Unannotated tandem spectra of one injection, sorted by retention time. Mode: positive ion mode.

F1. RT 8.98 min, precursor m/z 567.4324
513.131;7
531.072;92
532.071;30
533.023;5
549.075;100
550.036;37
551.040;7

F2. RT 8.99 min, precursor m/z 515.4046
309.107;71
329.165;19
349.167;27
353.205;21
379.909;20
487.251;100
488.244;19
497.289;34
498.232;79
499.256;29

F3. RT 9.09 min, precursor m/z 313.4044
159.078;36
173.153;24
197.078;45
211.146;50
229.128;29
243.111;38
253.166;45
257.140;67
267.197;100
295.163;83

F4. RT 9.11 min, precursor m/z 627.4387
185.077;10
273.042;9
338.202;24
425.279;9
522.270;14
582.238;28
583.286;10
609.299;12
610.201;100
611.208;26

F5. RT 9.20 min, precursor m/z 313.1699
159.133;49
197.091;47
211.124;51
225.114;56
229.114;44
265.147;87
267.189;86
293.137;100
294.225;48
295.142;86

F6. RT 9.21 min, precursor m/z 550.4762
205.067;26
219.090;25
247.090;43
301.174;23
304.142;100
305.113;18
344.103;24
346.128;60
415.213;28
443.166;27

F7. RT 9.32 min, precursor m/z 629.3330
274.113;20
275.097;42
292.088;41
338.191;21
425.265;19
524.261;27
542.223;15
611.269;100
612.235;96
613.239;21

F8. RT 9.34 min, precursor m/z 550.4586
205.013;12
219.174;19
247.094;21
304.130;38
344.132;16
346.140;13
513.095;28
531.060;100
532.125;47
533.226;20

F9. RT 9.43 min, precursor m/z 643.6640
288.018;17
306.057;14
338.158;10
494.236;11
599.265;29
600.232;11
615.263;11
625.243;100
626.206;30
627.226;9

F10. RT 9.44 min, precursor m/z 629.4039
274.109;19
275.072;23
292.068;40
338.196;18
524.258;19
542.214;15
601.389;21
611.221;100
612.221;85
613.161;15

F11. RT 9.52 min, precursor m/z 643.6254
289.055;7
306.063;10
311.045;8
312.069;10
313.186;29
599.264;25
600.250;14
625.239;100
626.241;38
627.363;7

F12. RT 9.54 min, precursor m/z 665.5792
328.023;14
360.213;8
516.206;25
517.258;11
534.258;100
535.250;33
536.247;9
560.205;10
621.245;21
622.208;8

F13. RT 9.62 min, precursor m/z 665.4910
328.045;6
360.211;11
443.180;6
516.234;23
517.274;7
534.248;100
535.234;36
560.226;7
621.221;16
647.222;11

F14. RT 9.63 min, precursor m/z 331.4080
227.158;7
267.202;14
268.194;5
295.135;11
313.165;100
314.169;20

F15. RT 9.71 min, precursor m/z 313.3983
171.113;14
211.158;14
213.162;17
227.150;39
228.193;35
253.143;20
257.132;19
267.185;100
277.152;16
295.180;55

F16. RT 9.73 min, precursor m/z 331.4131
227.177;10
267.183;19
295.171;17
313.185;100
314.166;20

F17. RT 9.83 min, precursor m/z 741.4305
411.161;7
429.156;4
493.089;7
659.080;40
660.037;22
677.050;100
677.979;25

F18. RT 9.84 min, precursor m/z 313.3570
227.185;33
228.172;22
243.192;27
253.161;27
261.178;33
267.170;75
279.155;21
293.197;100
294.217;21
295.196;38

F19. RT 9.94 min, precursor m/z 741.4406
411.181;6
493.015;9
659.049;38
660.063;22
676.112;4
677.021;100
678.018;24

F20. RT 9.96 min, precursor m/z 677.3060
332.127;14
399.113;5
411.143;12
429.142;10
493.032;10
657.216;10
658.317;5
658.709;8
659.053;100
660.111;32

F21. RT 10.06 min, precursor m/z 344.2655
120.106;100
186.162;11
241.128;16
281.103;11
281.316;10
282.218;9
300.322;83
301.315;16
325.266;9
327.237;66

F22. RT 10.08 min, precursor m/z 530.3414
356.214;11
361.163;9
427.159;100
428.169;33
438.149;32
439.140;20
452.167;24
453.191;45
454.114;10
528.190;10

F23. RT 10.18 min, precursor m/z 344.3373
163.058;4
184.220;28
186.200;100
187.195;14
202.192;21
240.253;6
300.272;7
325.255;8
327.167;4
342.406;14

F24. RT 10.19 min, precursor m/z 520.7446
484.274;7
485.256;9
502.275;100
503.173;75
504.186;22

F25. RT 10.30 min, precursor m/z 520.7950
184.066;100
485.187;5
502.206;41
503.211;33
504.309;81

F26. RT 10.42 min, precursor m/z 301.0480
135.147;5
171.022;10
213.069;6
238.897;12
245.018;100
253.008;7
257.231;5
278.303;6
283.136;13
284.147;11

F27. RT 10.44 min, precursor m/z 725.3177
493.058;4
643.026;24
644.088;13
661.049;100
662.024;38

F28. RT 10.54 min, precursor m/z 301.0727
123.133;47
169.099;61
171.147;28
185.147;29
241.116;52
245.043;100
270.166;39
273.959;37
282.061;92
283.197;65

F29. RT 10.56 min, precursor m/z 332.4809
240.273;100
241.231;11
295.160;5
313.205;18
314.206;5

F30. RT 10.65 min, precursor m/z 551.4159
515.132;12
516.109;4
533.094;100
534.052;31
535.107;5

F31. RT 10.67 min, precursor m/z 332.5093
211.164;5
227.160;9
240.255;100
241.237;19
267.156;10
271.084;8
277.212;5
295.148;15
313.150;98
314.171;22

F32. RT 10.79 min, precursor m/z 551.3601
343.192;5
393.130;12
394.175;14
395.110;6
425.201;10
426.045;30
515.118;11
532.078;30
533.068;100
534.094;34

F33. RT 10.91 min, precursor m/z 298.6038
161.084;29
183.174;31
238.084;22
261.209;22
264.022;21
268.272;26
276.122;21
279.237;100
281.178;29
282.335;22

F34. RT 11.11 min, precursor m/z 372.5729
129.046;26
259.014;77
268.197;38
269.298;19
283.162;37
328.332;39
353.283;100
354.266;38
354.905;22
355.198;20

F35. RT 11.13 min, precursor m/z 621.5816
307.097;25
499.353;15
500.330;100
501.278;14
540.342;10
585.328;20
602.028;7
603.293;13
604.388;8
605.253;5

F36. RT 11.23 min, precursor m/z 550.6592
236.064;100
237.044;14
238.041;10
294.094;13
295.073;4
448.308;6
504.313;4

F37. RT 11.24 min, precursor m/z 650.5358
236.050;100
237.066;13
238.077;6
294.067;20
548.439;10
586.165;9
604.404;8
605.339;5
632.417;12

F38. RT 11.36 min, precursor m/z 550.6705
167.001;11
236.052;100
237.053;9
238.213;13
294.110;15
448.298;12
504.291;12
531.221;23
532.310;25
533.153;9

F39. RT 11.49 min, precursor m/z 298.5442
186.178;60
232.940;61
245.084;52
253.960;52
254.276;61
261.289;85
271.229;100
279.155;62
279.324;89
281.217;59

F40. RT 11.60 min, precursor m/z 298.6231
198.246;29
241.116;29
243.106;42
252.084;55
261.202;96
263.204;51
270.240;34
279.181;100
280.087;33
281.060;36

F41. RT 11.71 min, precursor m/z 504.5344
255.192;27
269.198;28
297.172;100
298.167;30
381.193;12
469.237;12
486.271;61
487.157;45
487.344;14
488.176;13

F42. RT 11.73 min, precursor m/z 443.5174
176.980;11
261.094;55
311.258;100
312.261;28
325.330;13
397.179;12
407.302;10
425.238;46
426.335;36
427.083;10

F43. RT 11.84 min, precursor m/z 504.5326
269.197;20
297.198;100
298.252;23
299.145;18
335.071;23
340.106;27
349.096;27
486.257;66
487.214;65
488.222;24

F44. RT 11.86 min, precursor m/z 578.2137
405.266;14
434.281;51
456.314;25
532.275;64
533.384;32
550.333;17
551.261;21
552.317;13
559.375;23
576.357;100

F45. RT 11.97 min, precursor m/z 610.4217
332.084;100
333.076;30
563.149;22
576.504;21
579.382;25
581.319;40
591.291;65
592.334;62
592.880;22
593.329;62

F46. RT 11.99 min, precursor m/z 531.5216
321.190;38
335.274;32
349.162;48
413.148;45
485.249;70
494.312;33
512.335;62
513.268;100
514.337;64
515.166;90

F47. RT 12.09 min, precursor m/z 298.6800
142.116;23
185.052;18
227.054;23
229.116;15
254.224;100
255.279;17
261.303;16
262.095;29
279.177;33
280.083;30

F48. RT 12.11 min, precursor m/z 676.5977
218.058;10
336.149;100
337.147;18
350.172;54
354.180;10
449.234;17
463.255;26
549.270;46
563.265;97
564.239;20

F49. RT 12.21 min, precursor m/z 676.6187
218.070;17
336.179;100
337.147;20
350.172;63
351.127;19
463.270;22
481.207;30
549.249;34
563.260;96
564.214;17

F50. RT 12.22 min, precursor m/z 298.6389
134.990;46
183.109;81
250.241;57
251.202;50
263.034;86
273.709;59
278.176;93
279.145;74
280.125;82
281.024;100

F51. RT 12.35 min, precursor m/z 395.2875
251.139;29
265.141;31
268.124;53
269.158;44
311.233;30
348.223;26
352.151;25
375.241;71
376.336;27
377.273;100

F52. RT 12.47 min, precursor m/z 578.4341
236.046;100
238.073;9
294.087;15
313.234;8
414.225;7
476.361;7
532.311;10
559.163;6
560.322;10
561.068;6

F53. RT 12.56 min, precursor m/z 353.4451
195.022;60
215.084;58
231.115;37
253.147;32
278.047;57
307.055;75
334.039;100
335.013;59
335.317;50
337.209;36

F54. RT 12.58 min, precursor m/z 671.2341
236.017;10
294.049;18
294.944;8
298.006;8
310.051;100
311.029;47
339.082;53
341.099;36
342.040;9
651.278;15

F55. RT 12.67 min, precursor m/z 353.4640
193.022;34
214.240;31
309.303;33
330.957;38
333.076;36
334.133;100
335.146;74
336.092;43
336.741;35
337.149;33

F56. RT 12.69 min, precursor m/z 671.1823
246.043;13
292.040;100
293.066;24
339.119;12
413.192;12
633.374;13
651.280;16
652.181;11
653.312;31
669.307;24

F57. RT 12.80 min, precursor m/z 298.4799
158.146;28
167.115;28
199.085;97
213.134;33
223.928;23
279.209;100
279.867;32
280.123;26
281.000;23
281.180;30

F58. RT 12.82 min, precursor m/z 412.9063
212.233;9
240.241;13
253.170;8
285.153;18
355.205;11
393.239;100
394.289;40
395.087;10
395.331;13
396.339;15

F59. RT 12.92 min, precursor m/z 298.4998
157.129;80
183.022;53
187.209;87
200.241;58
203.116;59
213.139;59
215.084;57
217.153;63
257.053;63
279.129;100

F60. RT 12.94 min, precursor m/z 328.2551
117.132;54
129.063;55
145.114;61
157.079;47
171.069;97
185.116;100
186.177;71
199.195;57
200.143;44
299.184;87

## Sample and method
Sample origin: Fungi
Mass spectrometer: amaZon X
Preparation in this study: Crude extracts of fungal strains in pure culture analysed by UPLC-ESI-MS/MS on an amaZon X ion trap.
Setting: root endosphere isolate
Method: UPLC-ESI-MS/MS, amaZon X
Material: crude extract of pure fungal culture
Study: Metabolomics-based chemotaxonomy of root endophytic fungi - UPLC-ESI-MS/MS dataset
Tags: Endophytes, Fungi
